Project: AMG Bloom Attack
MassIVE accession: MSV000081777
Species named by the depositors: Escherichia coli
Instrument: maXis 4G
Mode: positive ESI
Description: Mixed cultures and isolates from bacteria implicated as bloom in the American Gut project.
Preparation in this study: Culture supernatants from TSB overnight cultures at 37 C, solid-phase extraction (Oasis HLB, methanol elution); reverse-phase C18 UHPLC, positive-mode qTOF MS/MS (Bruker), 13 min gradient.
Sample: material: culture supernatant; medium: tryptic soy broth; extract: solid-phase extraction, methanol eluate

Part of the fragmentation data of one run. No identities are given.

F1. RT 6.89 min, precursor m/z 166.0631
84.0232 <8>, 84.0371 <11>, 103.0332 <6>, 120.0545 <6>, 123.0678 <8>, 124.0621 <94>, 137.9403 <13>, 138.0352 <10>, 161.9596 <7>, 166.0615 <100>

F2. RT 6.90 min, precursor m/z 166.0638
83.0402 <15>, 93.0504 <5>, 103.0274 <6>, 120.0557 <10>, 124.0611 <100>, 125.0460 <18>, 125.0605 <15>, 139.0939 <7>, 148.0587 <7>, 166.0637 <88>

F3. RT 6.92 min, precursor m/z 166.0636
84.0249 <3>, 120.0561 <2>, 124.0610 <29>, 125.0456 <8>, 140.0576 <4>, 142.9400 <7>, 148.0546 <8>, 166.0639 <100>

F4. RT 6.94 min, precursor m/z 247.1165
120.0601 <23>, 124.0634 <100>, 133.9531 <8>, 136.9312 <7>, 148.0575 <12>, 160.0497 <7>, 188.0747 <7>, 189.0773 <23>, 221.1071 <10>, 244.0477 <7>

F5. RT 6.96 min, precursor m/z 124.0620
74.9257 <1>, 83.0430 <3>, 106.0515 <3>, 107.0392 <1>, 115.9417 <1>, 124.0623 <100>

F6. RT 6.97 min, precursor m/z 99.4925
87.9903 <34>, 96.9891 <100>, 97.0109 <9>, 97.0642 <4>, 97.9858 <4>

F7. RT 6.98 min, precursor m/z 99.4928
74.9239 <10>, 86.9852 <10>, 87.9873 <9>, 88.0047 <7>, 95.9942 <9>, 96.9918 <100>, 97.9882 <23>

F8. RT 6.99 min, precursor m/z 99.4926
78.9834 <9>, 87.9880 <17>, 88.9825 <10>, 92.9286 <16>, 96.9897 <100>, 97.9875 <30>

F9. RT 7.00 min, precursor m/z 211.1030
86.0783 <25>, 87.0816 <6>, 98.0409 <7>, 113.8886 <5>, 125.0468 <7>, 137.0479 <7>, 138.0985 <17>, 140.1141 <7>, 164.0504 <7>, 211.1013 <100>

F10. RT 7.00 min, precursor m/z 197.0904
100.0547 <16>, 124.0920 <4>, 141.1109 <6>, 154.0435 <15>, 158.9284 <5>, 169.0997 <7>, 181.0245 <6>, 181.1236 <5>, 197.0916 <100>

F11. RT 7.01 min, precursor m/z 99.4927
87.9880 <25>, 96.9897 <100>

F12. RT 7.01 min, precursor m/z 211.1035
86.0786 <19>, 98.0439 <6>, 110.0408 <5>, 114.0693 <5>, 115.0212 <8>, 138.0489 <6>, 154.0523 <5>, 183.1202 <6>, 211.1049 <100>

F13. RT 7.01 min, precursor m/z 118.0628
75.9069 <4>, 76.9159 <9>, 94.9034 <6>, 94.9230 <11>, 118.0613 <100>

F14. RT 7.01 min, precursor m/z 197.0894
111.0328 <9>, 154.0413 <14>, 155.0538 <11>, 169.0969 <15>, 187.0084 <8>, 187.9295 <13>, 197.0911 <100>

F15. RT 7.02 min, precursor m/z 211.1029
86.0816 <23>, 98.0402 <10>, 99.0346 <4>, 111.0975 <4>, 138.1056 <5>, 153.0356 <4>, 154.0415 <4>, 165.0341 <6>, 168.0452 <8>, 211.1018 <100>

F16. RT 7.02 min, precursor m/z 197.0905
120.9380 <7>, 124.0872 <12>, 148.9176 <7>, 151.9594 <7>, 154.0440 <17>, 154.0696 <8>, 154.9097 <7>, 169.1030 <18>, 181.1013 <6>, 197.0896 <100>

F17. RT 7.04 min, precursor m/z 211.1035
86.0692 <10>, 86.0796 <9>, 98.0440 <4>, 153.0652 <5>, 154.0339 <5>, 155.1290 <9>, 169.0658 <8>, 169.9180 <5>, 183.1086 <8>, 211.1038 <100>

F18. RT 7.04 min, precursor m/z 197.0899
83.9158 <11>, 131.9182 <5>, 140.9258 <6>, 152.9191 <12>, 154.0416 <11>, 163.0757 <8>, 168.0695 <4>, 169.0997 <6>, 197.0877 <100>

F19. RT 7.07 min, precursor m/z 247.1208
124.0371 <8>, 124.0632 <100>, 125.0635 <15>, 126.0727 <7>, 133.0415 <7>, 166.0665 <8>, 181.9439 <9>, 189.0784 <12>, 202.9506 <13>, 205.0602 <8>

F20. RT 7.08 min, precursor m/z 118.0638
76.9155 <6>, 92.9308 <3>, 94.9258 <20>, 112.9311 <11>, 114.9573 <4>, 115.9387 <4>, 118.0636 <100>

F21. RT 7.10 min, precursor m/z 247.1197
88.9344 <8>, 98.0429 <8>, 124.0642 <100>, 125.0642 <7>, 159.0201 <10>, 171.9384 <11>, 181.9403 <8>, 203.0931 <9>, 204.9533 <9>, 229.0653 <8>

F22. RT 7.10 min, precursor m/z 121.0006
77.9327 <3>, 79.9773 <5>, 105.0500 <100>, 112.9470 <7>, 114.9614 <13>, 116.9544 <10>, 117.9377 <3>

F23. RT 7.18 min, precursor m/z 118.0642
76.9188 <16>, 94.9161 <4>, 94.9288 <6>, 104.9195 <5>, 112.9324 <10>, 118.0644 <100>

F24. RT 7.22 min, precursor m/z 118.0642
76.9216 <18>, 77.9198 <4>, 91.9472 <4>, 94.9264 <19>, 103.9990 <6>, 104.9207 <3>, 116.0018 <7>, 118.0658 <100>

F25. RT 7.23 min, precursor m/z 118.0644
76.9176 <5>, 96.9931 <12>, 112.9360 <4>, 118.0640 <100>

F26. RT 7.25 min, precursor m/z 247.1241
83.0446 <13>, 98.0440 <11>, 124.0387 <16>, 124.0657 <100>, 125.0655 <12>, 148.0488 <10>, 148.0645 <15>, 190.0407 <10>, 203.0243 <16>, 221.1163 <22>

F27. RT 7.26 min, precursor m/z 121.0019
84.0276 <8>, 89.9352 <6>, 89.9885 <12>, 103.0382 <10>, 105.0102 <9>, 105.0509 <100>, 105.9981 <11>, 109.9935 <5>, 114.9123 <8>

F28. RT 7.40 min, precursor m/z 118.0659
76.9239 <6>, 101.9441 <4>, 105.9004 <4>, 118.0662 <100>

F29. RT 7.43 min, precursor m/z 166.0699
84.0286 <5>, 107.0428 <7>, 119.9331 <6>, 122.9259 <9>, 124.0642 <93>, 125.0670 <14>, 125.8634 <7>, 147.0476 <6>, 149.0423 <5>, 166.0691 <100>

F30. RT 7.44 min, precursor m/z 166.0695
83.0458 <3>, 107.0398 <6>, 122.0552 <5>, 124.0653 <94>, 125.0579 <16>, 148.0702 <7>, 149.0288 <4>, 161.1788 <2>, 166.0700 <100>

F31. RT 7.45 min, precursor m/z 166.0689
84.0261 <4>, 94.0103 <11>, 107.0430 <4>, 115.9459 <8>, 123.0664 <5>, 124.0663 <83>, 125.0513 <18>, 125.0771 <6>, 148.0599 <9>, 166.0692 <100>

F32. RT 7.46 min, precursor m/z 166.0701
83.0472 <17>, 107.0478 <9>, 109.0397 <8>, 122.0402 <12>, 124.0244 <8>, 124.0649 <96>, 125.0741 <8>, 131.0223 <8>, 148.0651 <13>, 166.0718 <100>

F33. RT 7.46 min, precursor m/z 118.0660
76.9197 <38>, 83.9951 <8>, 92.9329 <6>, 94.9296 <24>, 110.0622 <9>, 112.9297 <5>, 115.9703 <7>, 118.0682 <100>

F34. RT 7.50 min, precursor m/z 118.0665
75.0445 <6>, 76.9241 <7>, 94.9294 <15>, 104.0013 <4>, 112.9329 <5>, 118.0667 <100>

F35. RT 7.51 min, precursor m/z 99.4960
74.9172 <12>, 87.9892 <67>, 96.9931 <100>, 97.9920 <52>

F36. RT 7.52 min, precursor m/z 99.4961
78.9873 <7>, 87.9894 <7>, 88.9901 <7>, 92.9368 <17>, 96.9938 <100>, 97.1276 <7>, 97.9351 <9>, 97.9909 <22>

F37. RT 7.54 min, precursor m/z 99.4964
87.9890 <29>, 88.1119 <14>, 95.9945 <8>, 96.9946 <100>, 97.9892 <10>

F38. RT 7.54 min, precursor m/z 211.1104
86.0667 <7>, 86.0811 <16>, 94.0508 <10>, 150.0444 <6>, 154.0468 <7>, 155.0569 <6>, 169.0450 <6>, 183.0659 <7>, 183.1080 <8>, 211.1101 <100>

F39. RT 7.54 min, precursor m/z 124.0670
82.0541 <2>, 83.0457 <4>, 84.0493 <2>, 97.0597 <1>, 104.0361 <1>, 106.0542 <1>, 107.0439 <1>, 116.9526 <1>, 124.0667 <100>

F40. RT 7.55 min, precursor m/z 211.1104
86.0839 <14>, 98.0450 <4>, 114.0754 <5>, 152.0231 <5>, 154.0569 <5>, 170.0665 <5>, 182.0532 <4>, 183.1295 <6>, 195.0930 <4>, 211.1108 <100>

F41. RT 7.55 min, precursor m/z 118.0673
76.9198 <9>, 94.9215 <5>, 103.9397 <7>, 111.9338 <4>, 112.9386 <7>, 118.0677 <100>

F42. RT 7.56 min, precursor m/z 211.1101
86.0830 <29>, 116.0645 <7>, 119.0426 <6>, 127.0700 <10>, 138.1086 <5>, 141.0295 <5>, 154.0507 <4>, 168.0512 <4>, 195.0593 <12>, 211.1120 <100>

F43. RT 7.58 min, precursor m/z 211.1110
86.0356 <9>, 86.0845 <44>, 98.0452 <28>, 114.0738 <14>, 152.0692 <11>, 168.0451 <13>, 169.9193 <10>, 182.0885 <8>, 183.0701 <8>, 211.1143 <100>

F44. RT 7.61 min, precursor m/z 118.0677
76.9165 <13>, 94.9273 <13>, 100.0936 <5>, 104.9248 <4>, 114.9661 <4>, 115.9456 <6>, 118.0681 <100>

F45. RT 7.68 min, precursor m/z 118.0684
94.9304 <24>, 114.9338 <7>, 118.0682 <100>

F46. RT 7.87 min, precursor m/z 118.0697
76.9193 <6>, 94.9302 <28>, 112.9386 <8>, 118.0704 <100>

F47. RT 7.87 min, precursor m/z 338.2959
81.0558 <11>, 83.0743 <36>, 97.0858 <15>, 100.0593 <14>, 111.0637 <21>, 123.0993 <13>, 149.1137 <13>, 321.2526 <12>, 321.2733 <17>, 338.2986 <100>

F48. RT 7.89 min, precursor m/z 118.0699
74.9276 <12>, 93.9459 <5>, 94.9318 <5>, 95.9237 <7>, 118.0691 <100>

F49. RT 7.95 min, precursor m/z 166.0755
83.0529 <6>, 84.0306 <9>, 111.0117 <6>, 120.0454 <7>, 124.0703 <100>, 125.0257 <5>, 125.0561 <12>, 148.0627 <6>, 149.0517 <6>, 166.0763 <95>

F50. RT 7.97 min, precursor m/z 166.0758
83.0516 <9>, 107.0434 <5>, 122.0678 <4>, 124.0696 <100>, 125.0399 <5>, 125.0762 <8>, 138.0702 <4>, 148.0569 <10>, 149.0522 <4>, 166.0763 <34>

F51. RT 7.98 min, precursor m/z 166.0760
83.0491 <4>, 108.0504 <5>, 123.0662 <6>, 124.0698 <53>, 125.0721 <8>, 138.0647 <5>, 148.0444 <4>, 149.0459 <5>, 150.0786 <4>, 166.0756 <100>

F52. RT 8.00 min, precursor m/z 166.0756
81.0428 <6>, 83.0662 <5>, 84.0315 <10>, 89.0456 <5>, 120.0588 <4>, 124.0704 <100>, 125.0545 <4>, 125.0728 <9>, 148.0692 <5>, 166.0763 <89>

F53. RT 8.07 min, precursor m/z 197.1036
99.0917 <8>, 112.0969 <10>, 124.0998 <10>, 128.9297 <8>, 152.0415 <10>, 154.0552 <7>, 169.1129 <7>, 173.9675 <13>, 178.0884 <8>, 197.1040 <100>

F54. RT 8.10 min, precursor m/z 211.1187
86.0832 <39>, 88.0960 <10>, 130.0344 <8>, 151.0150 <6>, 151.1062 <5>, 152.1314 <7>, 165.0517 <7>, 168.0577 <9>, 183.1340 <11>, 211.1183 <100>

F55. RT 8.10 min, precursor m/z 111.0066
87.9909 <28>, 88.9937 <4>, 94.0351 <4>, 96.9974 <100>, 97.0756 <4>, 97.9969 <7>, 104.9479 <4>, 106.0013 <91>, 107.0004 <5>, 109.0090 <4>

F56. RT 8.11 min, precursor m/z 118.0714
75.9174 <6>, 76.9244 <4>, 94.9295 <10>, 103.0530 <6>, 112.9398 <4>, 118.0705 <100>

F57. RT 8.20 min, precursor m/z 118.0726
78.0961 <4>, 92.9395 <5>, 93.9456 <5>, 94.9295 <19>, 115.9529 <7>, 118.0731 <100>

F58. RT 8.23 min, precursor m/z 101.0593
88.9920 <12>, 98.0002 <31>, 101.0599 <100>

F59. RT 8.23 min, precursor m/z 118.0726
76.9187 <4>, 94.9132 <5>, 96.9989 <6>, 113.9900 <11>, 118.0722 <100>

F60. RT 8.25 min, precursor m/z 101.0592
92.9388 <12>, 101.0583 <100>
